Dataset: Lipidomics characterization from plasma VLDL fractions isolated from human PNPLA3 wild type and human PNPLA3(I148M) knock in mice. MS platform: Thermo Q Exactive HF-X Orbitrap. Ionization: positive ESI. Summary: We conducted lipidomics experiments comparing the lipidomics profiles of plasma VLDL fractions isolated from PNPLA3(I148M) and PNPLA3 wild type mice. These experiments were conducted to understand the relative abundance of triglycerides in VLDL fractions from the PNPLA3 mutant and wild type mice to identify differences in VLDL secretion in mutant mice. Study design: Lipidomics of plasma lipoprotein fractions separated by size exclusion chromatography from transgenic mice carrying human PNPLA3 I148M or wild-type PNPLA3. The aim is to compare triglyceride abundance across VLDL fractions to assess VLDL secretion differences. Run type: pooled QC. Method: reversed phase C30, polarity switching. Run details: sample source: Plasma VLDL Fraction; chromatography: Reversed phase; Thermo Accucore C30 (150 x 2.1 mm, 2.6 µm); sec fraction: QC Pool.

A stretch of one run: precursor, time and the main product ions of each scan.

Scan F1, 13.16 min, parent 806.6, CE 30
Major, >10%: m/z 301.5	451.1	58.8	190.1	164.8	427.7	78.0	316.8	389.7	93.5	232.8	66.1	195.2	160.2	120.6	137.6	66.0	326.3	59.0	98.9	58.8

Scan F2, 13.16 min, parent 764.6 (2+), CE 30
Major, >10%: m/z 301.5	730.5	177.6	1035.2	787.9	666.0	108.6	321.0	108.1	226.3	186.4	201.2

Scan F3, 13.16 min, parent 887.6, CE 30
Major, >10%: m/z 223.2	68.2	747.4	241.6	370.3	77.4	170.0	183.3	358.0	107.4	104.2	107.2	419.6	91.7	63.0	108.4	62.8	112.6	63.0	62.3	82.4

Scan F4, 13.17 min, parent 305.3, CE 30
Major, >10%: m/z 221.9	301.5	68.2	64.0	74.1	55.3	62.9	52.4	101.8	158.9	95.1	180.0	74.7	168.3	113.0	76.9	77.4	100.8	190.0	74.0	65.9	59.5

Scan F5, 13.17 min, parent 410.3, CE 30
Major, >10%: m/z 221.9	134.9	310.9	107.5	94.9	172.5	149.1	251.3	71.7	59.7	193.8	87.2	159.0	184.4	230.4	340.7	152.9	66.1	237.8	56.4	121.8	56.1	58.9	63.1	58.8

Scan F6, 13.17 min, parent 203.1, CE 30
Major, >10%: m/z 84.7	103.9	71.2	77.4	62.0	65.6	68.3	180.9	56.6	194.1	52.2	70.2	126.8	146.3	98.6	75.2	50.7	97.7	71.1	162.3

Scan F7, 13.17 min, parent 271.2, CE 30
Major, >10%: m/z 222.6	68.3	63.0	137.9	74.1	56.3	71.2	77.5	144.5	63.0	100.0	57.6	213.2	68.2	106.4	55.1	77.7	81.0	51.1	76.2	67.4

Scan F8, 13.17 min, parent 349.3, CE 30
Major, >10%: m/z 221.1	301.5	221.1	68.3	68.2	71.1	68.3	68.2	65.5	89.5	74.1	75.1	312.8	72.7	334.6	66.0	74.1	62.9	71.1	97.6	97.9	82.7	158.7	65.6	68.2	67.1	66.0	68.4

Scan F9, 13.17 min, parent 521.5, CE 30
Major, >10%: m/z 221.1	301.5	66.2	66.2	58.9	68.9	267.8	71.8	154.9	74.9	478.5	51.0	470.4	74.8	81.7	68.8	63.2	112.9	64.2	433.2	81.7	278.3	161.3	89.2	97.8	59.5	56.3	66.2

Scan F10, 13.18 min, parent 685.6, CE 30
Major, >10%: m/z 224.8	224.8	70.5	97.5	136.0	96.7	67.7	62.4	343.6	313.5	70.5	64.9	133.5	80.5	233.6	67.6	164.1	136.5	80.2	239.3	116.3

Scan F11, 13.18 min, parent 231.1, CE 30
Major, >10%: m/z 220.9	91.1	127.3	196.7	65.1	126.8	112.9	70.7	62.1	102.3	129.5	65.1

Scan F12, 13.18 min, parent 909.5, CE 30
Major, >10%: m/z 301.5	301.5	703.8	123.1	731.4	69.1	117.5	102.8	404.5	120.3	331.4	563.3	99.2	69.6	65.5	71.1	150.9	159.0	77.7	73.7	291.8

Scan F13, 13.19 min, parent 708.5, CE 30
Major, >10%: m/z 224.9	333.0	68.1	286.8	439.6	172.0	669.0	85.9	301.5	55.0	103.8	401.6	65.5	61.1	66.4	51.6

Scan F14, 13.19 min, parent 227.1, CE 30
Major, >10%: m/z 65.5	225.4	62.9	211.5	62.9	77.2	74.0	171.4	79.5	71.0	60.5	223.1	168.3	137.2	182.6	68.1	173.2	147.5	65.4	65.4	62.1	127.0

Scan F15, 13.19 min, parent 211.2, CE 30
Major, >10%: m/z 68.1	62.9	64.4	65.4	51.7	171.7	144.2	60.5	63.1	116.8	65.4	65.4	70.5	76.6	66.5	65.3	77.4

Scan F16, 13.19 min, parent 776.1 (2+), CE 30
Major, >10%: m/z 301.5	301.5	147.0	198.1	303.1	174.6	581.4	172.0	376.8	174.4	222.5	218.2

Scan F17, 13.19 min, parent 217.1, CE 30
Major, >10%: m/z 65.5	194.7	194.5	65.6	100.6	65.4	125.9	203.2	131.0	211.1	68.2	194.9	126.7	51.5	60.3	115.8	136.2	54.4	74.6	63.0	65.0	59.9	77.2	63.0	56.7	65.2	76.1	63.0

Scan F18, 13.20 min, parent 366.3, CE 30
Major, >10%: m/z 221.4	73.6	345.8	65.6	226.6	68.3	301.5	150.7	150.2	161.3	75.9	150.9	52.1

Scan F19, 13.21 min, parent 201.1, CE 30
Major, >10%: m/z 71.0	165.5	88.7	68.2	168.1	62.0	150.1	68.2	193.7	114.1	57.0	65.4	56.2	50.4	61.6

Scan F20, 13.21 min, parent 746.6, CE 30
Major, >10%: m/z 301.5	301.5	61.0	58.7	78.2	461.8	508.9	739.3	61.0	408.1	200.8	63.4	371.1	54.5	161.0	196.9	66.0	115.0	174.1	271.7	55.2	77.9	66.0	63.4	309.7	68.7	138.6	491.1

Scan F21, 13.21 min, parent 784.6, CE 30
Major, >10%: m/z 224.4	301.5	407.1	454.6	172.2	61.6	257.8	697.6	711.5	59.0	242.4	476.3	68.2	65.5	88.4	115.6

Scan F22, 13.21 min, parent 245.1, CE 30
Major, >10%: m/z 63.0	143.6	77.3	87.7	63.1	155.5	160.5	220.4	68.2	210.9	65.5	229.8	182.6	52.1	88.6	149.0	137.8	100.8	139.9	205.8	59.8	51.5

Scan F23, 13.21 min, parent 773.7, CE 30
Major, >10%: m/z 224.9	71.2	68.2	65.6	620.6	408.2	242.3	66.8	74.3	63.0	402.4	659.5	104.5	279.3	548.0	63.0	72.8	107.7	314.9	74.2	84.8	139.7	118.6	321.5	94.1	132.2	68.2	58.0

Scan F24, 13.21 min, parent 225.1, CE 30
Major, >10%: m/z 68.3	92.8	80.8	64.7	140.0	144.6	68.2	108.3	111.4	114.1	109.6	137.1	89.2	65.5	50.2	50.1	54.8

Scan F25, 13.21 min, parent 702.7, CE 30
Major, >10%: m/z 301.5	74.7	294.3	418.2	63.7	78.5	99.5	80.9	399.7	54.4	63.4	153.6	70.3	162.9	259.7	116.2	237.9	50.5	53.0	77.1	96.7	69.6	62.9	213.7	71.1

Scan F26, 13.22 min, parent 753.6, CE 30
Major, >10%: m/z 223.9	580.6	203.3	520.6	71.4	178.6	65.6	380.6	225.5	125.4	118.8	56.3	65.7	386.2	58.9	91.1	215.2	56.7	63.3

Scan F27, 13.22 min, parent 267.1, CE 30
Major, >10%: m/z 224.2	224.2	65.6	83.7	82.5	74.3	68.4	115.3	225.7	63.2	249.7	250.8	263.5	107.8	68.4	93.5	63.2	65.4

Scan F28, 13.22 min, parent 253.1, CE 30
Major, >10%: m/z 71.2	98.1	164.8	71.1	88.8	84.6	230.4	134.8	79.4	71.2	68.3	74.2	71.2	71.2	55.8	55.0	57.0

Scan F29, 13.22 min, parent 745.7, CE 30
Major, >10%: m/z 225.3	663.9	62.9	102.5	676.6	65.4	79.7	68.2	226.0	71.1	65.4	264.6	65.5	98.3	84.7	68.1	509.3	490.6	68.1	142.1	102.1	341.2	103.8

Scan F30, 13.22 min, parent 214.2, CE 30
Major, >10%: m/z 81.7	68.8	78.1	63.5	137.7	212.6	77.2	164.8	61.2	119.8	193.7	126.2	69.1	133.1	81.6	68.8	61.1	57.5	61.1	52.0

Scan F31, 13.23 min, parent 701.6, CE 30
Major, >10%: m/z 301.5	301.5	76.3	654.2	58.5	77.4	102.1	349.5	102.4	257.9	71.3	72.5	100.2	72.0	118.3	68.3	71.1	53.1	50.3	52.9

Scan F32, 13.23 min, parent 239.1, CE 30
Major, >10%: m/z 105.4	65.5	145.7	58.2	102.1	77.4	77.3	147.8	94.4	71.0	60.7	71.1

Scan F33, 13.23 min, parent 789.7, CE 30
Major, >10%: m/z 222.6	222.6	301.5	760.7	63.0	106.8	77.3	62.9	199.0	258.7	123.4	77.4	124.4	58.2	55.9

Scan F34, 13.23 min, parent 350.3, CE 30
Major, >10%: m/z 222.6	222.6	85.2	287.4	66.0	301.5	145.9	110.7	174.6	119.0	58.9	61.1	55.7	70.4	66.1	102.1	63.5	94.6	58.8	51.7

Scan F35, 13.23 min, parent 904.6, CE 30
Major, >10%: m/z 301.5	455.2	71.1	284.4	255.9	68.2	892.4	68.1	135.0	245.2	97.1	68.2	87.4	65.6	84.6	291.6	111.3	71.1	208.5	524.1	350.5	472.1	392.7	102.1	112.5	69.6	102.6	140.8

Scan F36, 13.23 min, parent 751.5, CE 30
Major, >10%: m/z 301.5	68.2	71.1	659.2	71.1	65.5	92.9	68.2	168.2	74.2	77.1	84.3	83.1	103.2	259.6	132.6	100.7	348.9	100.3	66.8	143.1	62.3	106.6	154.0

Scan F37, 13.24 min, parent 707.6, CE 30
Major, >10%: m/z 301.5	301.5	224.5	259.4	93.3	395.6	200.8	65.5	183.3	118.5	65.5	57.8	632.0	101.9	71.0	89.6	415.5	572.8	305.4	65.5	682.8	71.1	62.8	63.0	63.0

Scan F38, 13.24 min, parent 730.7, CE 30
Major, >10%: m/z 225.4	513.1	71.0	65.4	108.4	67.2	109.3	71.0	80.7	306.9	301.5	88.8	108.8	68.1	554.9	717.4	109.3	186.6	125.3	60.2	495.6	102.3	216.5	88.1

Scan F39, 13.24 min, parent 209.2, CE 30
Major, >10%: m/z 81.5	73.5	68.7	81.7	74.9	190.4	51.6	75.4	125.3	68.9	71.5	121.6	53.5	112.2	68.8	68.9	75.1	68.7	64.1	68.8	69.0

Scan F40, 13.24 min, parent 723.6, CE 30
Major, >10%: m/z 301.5	349.7	137.0	675.6	65.6	562.3	211.8	68.2	65.5	107.8	208.7	288.5	61.1	71.0	62.3	325.4	158.6	66.5	71.1	63.0	65.5	192.5	150.5	263.6	218.1

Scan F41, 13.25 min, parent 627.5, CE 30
Major, >10%: m/z 301.5	57.1	153.2	496.0	368.2	489.6	452.9	415.9	211.3	408.9	199.1	62.9	191.3	543.8	126.2	60.0	61.4	107.6	104.1	200.3	65.5	79.3	50.1	66.1	92.9

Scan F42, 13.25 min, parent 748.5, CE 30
Major, >10%: m/z 301.5	115.3	68.7	234.6	321.2	290.3	60.6	236.7	558.6	93.3	57.0	98.2	77.4	97.3

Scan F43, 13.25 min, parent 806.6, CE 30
Major, >10%: m/z 301.5	301.5	555.3	249.2	253.5	101.1	356.4	65.0	220.2	86.3	63.5	150.7	504.4	83.7	73.8	78.0

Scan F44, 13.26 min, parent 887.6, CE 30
Major, >10%: m/z 221.9	301.5	122.0	822.5	73.7	83.9	581.6	638.4	78.8	459.8	102.6	80.3	140.9	125.4	76.8	722.1	77.8	89.4	95.3	176.7	65.0	76.8	126.9	173.5	122.7	64.5	65.7

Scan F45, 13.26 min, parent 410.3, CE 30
Major, >10%: m/z 301.5	301.5	277.1	158.5	312.5	80.0	140.6	77.7	189.7	105.3	145.2	85.9	60.6	55.7	100.8	302.6	62.0	99.4

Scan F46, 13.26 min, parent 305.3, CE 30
Major, >10%: m/z 223.2	223.2	278.8	65.7	77.7	108.6	94.7	60.9	189.6	64.6	52.7	220.4	52.4	68.5	53.2	65.8	145.3	57.7	55.9

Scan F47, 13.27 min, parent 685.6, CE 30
Major, >10%: m/z 225.6	225.6	683.9	224.5	573.6	81.7	80.8	77.3	91.1	358.3	110.7	557.8	84.7	572.2	77.3	217.5	277.1	51.2	87.6	63.1	58.3	68.2	55.1

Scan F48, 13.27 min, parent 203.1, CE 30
Major, >10%: m/z 68.2	90.3	88.5	73.8	118.3	175.7	60.5	134.5	57.5	136.1	72.5	68.2	71.3

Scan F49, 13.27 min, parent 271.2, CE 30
Major, >10%: m/z 221.1	65.4	254.9	94.8	67.0	74.1	91.7	65.4	96.9	111.8	233.3	62.7	68.2	142.9	84.6	90.5	63.1	65.8	85.0	61.6	51.9

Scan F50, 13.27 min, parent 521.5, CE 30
Major, >10%: m/z 221.1	221.1	301.5	68.9	180.5	258.6	434.7	71.8	420.8	66.1	72.7	97.5	344.9	121.2	68.8	63.6	68.8	63.6	63.5	66.0	68.8	151.7	68.8	64.0

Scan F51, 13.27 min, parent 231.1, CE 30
Major, >10%: m/z 63.0	60.0	66.0	84.6	209.0	92.8	149.0	71.6	56.5	77.4	102.3	63.0	62.9	83.0	68.9	62.8	195.6	144.6	58.7	51.2	58.3	53.7	66.9	52.0	51.5
